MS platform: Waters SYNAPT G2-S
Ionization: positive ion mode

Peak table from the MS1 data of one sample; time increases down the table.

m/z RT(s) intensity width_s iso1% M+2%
133.0639 1355 5.2e2 59 - -
657.0710 1360 2.0e3 105 - -
841.1677 1360 1.1e3 38 - -
679.2427 1360 1.0e3 169 - -
726.2135 1360 9.0e2 75 - -
481.1795 1360 8.1e2 47 - -
693.4469 1360 7.9e2 71 - -
674.0538 1360 7.7e2 33 - -
680.1294 1360 7.3e2 42 - -
517.1685 1360 7.0e2 55 - -
224.1276 1360 6.3e2 29 - -
537.2431 1360 6.0e2 37 - -
347.1788 1363 1.0e3 97 - -
331.2065 1363 8.1e2 64 - -
811.2563 1363 8.0e2 64 - -
333.1668 1363 7.3e2 117 - -
687.2375 1363 6.0e2 29 - -
388.3929 1363 5.6e2 67 - -
761.3235 1363 5.6e2 29 - -
246.1259 1363 5.1e2 24 - -
789.1952 1367 1.3e3 114 - -
848.2444 1367 1.2e3 79 - -
512.1021 1367 1.2e3 104 - -
825.2509 1367 8.4e2 95 - -
671.1841 1367 7.1e2 24 - -
479.2735 1367 6.7e2 76 - -
581.1371 1367 6.5e2 29 - -
576.2657 1367 6.1e2 88 - -
496.1636 1367 5.4e2 38 - -
835.2411 1372 2.3e3 62 - -
539.1519 1372 1.4e3 122 - -
764.2671 1372 1.3e3 71 - -
782.2407 1372 1.2e3 46 - -
534.1891 1372 8.7e2 29 - -
712.1837 1372 7.5e2 76 - -
393.2074 1372 7.0e2 54 - -
178.1434 1372 6.5e2 181 - -
716.0357 1372 5.5e2 26 - -
801.1928 1372 5.4e2 29 - -
441.2943 1372 4.8e2 29 - -
721.1579 1376 1.2e3 72 - -
709.0117 1376 5.4e2 33 - -
525.2050 1381 8.1e2 50 - -
784.9376 1381 8.0e2 45 - -
662.2172 1381 7.4e2 117 - -
537.2878 1381 6.0e2 62 - -
675.0979 1384 2.0e3 155 - -
665.1785 1384 1.3e3 104 - -
757.1739 1384 1.1e3 38 - -
825.1472 1384 9.3e2 21 - -
825.3065 1384 8.5e2 193 - -
644.1407 1384 7.0e2 100 - -
184.1695 1384 6.5e2 38 - -
487.5045 1384 6.4e2 45 - -
539.2727 1384 6.3e2 59 - -
335.1083 1384 6.2e2 21 - -
818.2415 1384 5.9e2 24 - -
344.2979 1384 5.7e2 45 - -
703.1315 1389 1.4e3 29 - -
580.1404 1389 1.2e3 100 - -
798.1162 1389 7.8e2 64 - -
411.1810 1389 7.8e2 155 - -
227.1824 1389 7.4e2 117 - -
301.1775 1389 7.4e2 33 - -
799.3305 1389 7.3e2 42 - -
278.1073 1389 6.8e2 24 - -
513.0976 1389 6.4e2 50 - -
766.1691 1389 6.3e2 62 - -
791.1986 1389 6.1e2 45 - -
692.1398 1389 5.9e2 33 - -
649.2376 1389 5.8e2 64 - -
513.1318 1389 5.2e2 42 - -
230.1503 1393 8.7e2 42 - -
724.9863 1393 8.6e2 83 - -
210.1573 1393 6.8e2 76 - -
359.2387 1393 6.6e2 76 - -
237.2314 1393 6.2e2 50 - -
512.0970 1396 1.2e3 29 - -
757.1934 1396 7.7e2 64 - -
708.2619 1396 7.4e2 126 - -
615.1824 1396 6.9e2 67 - -
724.2751 1396 6.8e2 54 - -
649.4188 1401 9.9e2 75 - -
687.1602 1401 7.8e2 163 - -
636.1044 1401 6.0e2 50 - -
400.1096 1401 5.6e2 21 - -
449.2375 1401 5.6e2 64 - -
512.1998 1405 1.9e3 33 - -
522.5968 1405 6.2e2 122 - -
644.1443 1405 6.2e2 46 - -
713.2199 1410 1.1e3 38 - -
679.1141 1410 1.0e3 38 - -
639.1767 1410 1.0e3 113 - -
747.2596 1410 8.9e2 109 - -
207.0315 1410 6.1e2 29 - -
726.9803 1410 5.4e2 42 - -
517.1669 1413 6.1e2 67 - -
285.2898 1413 5.6e2 55 - -
661.1531 1418 2.1e3 71 - -
711.1870 1418 1.3e3 17 44 -
457.2685 1418 1.2e3 110 - -
744.2061 1418 9.0e2 33 - -
539.1869 1418 8.3e2 50 - -
765.1745 1418 8.0e2 50 - -
705.4020 1418 7.2e2 67 - -
556.1276 1418 6.5e2 54 - -
743.2334 1422 2.0e3 88 - -
841.1618 1422 1.3e3 62 - -
693.4417 1422 1.0e3 29 - -
710.1247 1422 9.7e2 181 - -
583.2142 1422 5.6e2 24 - -
743.1757 1426 1.8e3 24 - -
838.2036 1426 7.1e2 50 - -
830.2401 1431 1.4e3 47 - -
663.4551 1431 1.2e3 50 - -
825.2524 1431 7.6e2 34 - -
609.1617 1431 7.2e2 38 - -
687.2442 1431 5.9e2 45 - -
702.0666 1431 5.1e2 50 166 -
751.2226 1434 1.8e3 33 - -
785.2316 1434 1.2e3 76 - -
688.1784 1434 8.2e2 33 - -
517.3468 1434 7.7e2 143 - -
635.0947 1434 7.4e2 33 - -
473.3214 1434 6.6e2 62 - -
336.6899 1434 6.4e2 29 - -
627.3310 1434 5.6e2 33 - -
804.2341 1439 9.3e2 33 - -
567.3282 1439 8.1e2 88 - -
793.2484 1439 7.8e2 38 - -
577.3671 1439 6.9e2 109 - -
294.9278 1439 6.8e2 24 - -
348.1552 1439 6.5e2 83 - -
475.1493 1439 6.1e2 47 - -
210.1845 1439 5.2e2 47 - -
287.7786 1443 8.0e2 26 - -
559.0850 1443 7.6e2 47 - -
745.2140 1443 6.9e2 29 - -
284.1356 1443 6.6e2 104 - -
611.3477 1443 6.5e2 37 - -
631.2265 1443 6.4e2 72 - -
499.0978 1443 5.3e2 47 - -
784.1324 1448 1.1e3 50 61 -
724.2805 1448 7.5e2 50 - -
496.1625 1448 6.4e2 55 - -
637.2016 1448 5.3e2 38 - -
306.3064 1448 5.2e2 33 - -
470.5757 1448 4.9e2 29 - -
825.2672 1451 1.8e3 26 - -
836.2170 1451 7.3e2 47 - -
744.2369 1451 6.3e2 26 - -
486.5029 1455 1.5e3 38 - -
382.2531 1455 7.2e2 43 - -
519.1355 1455 7.0e2 79 - -
615.1849 1455 6.3e2 51 - -
322.7132 1455 5.4e2 29 - -
747.1716 1460 1.2e3 17 - -
737.4746 1460 6.0e2 47 - -
752.2380 1464 8.8e2 66 - -
668.6143 1464 6.1e2 205 - -
376.9303 1464 5.7e2 37 - -
793.1706 1469 1.2e3 42 - -
692.1367 1469 7.8e2 33 - -
208.0679 1469 5.8e2 29 - -
701.1614 1472 7.5e2 29 - -
799.3327 1472 5.3e2 29 - -
422.2641 1472 4.6e2 21 - -
787.3174 1477 5.1e2 37 - -
662.2167 1481 6.8e2 16 - -
705.4109 1481 6.5e2 59 - -
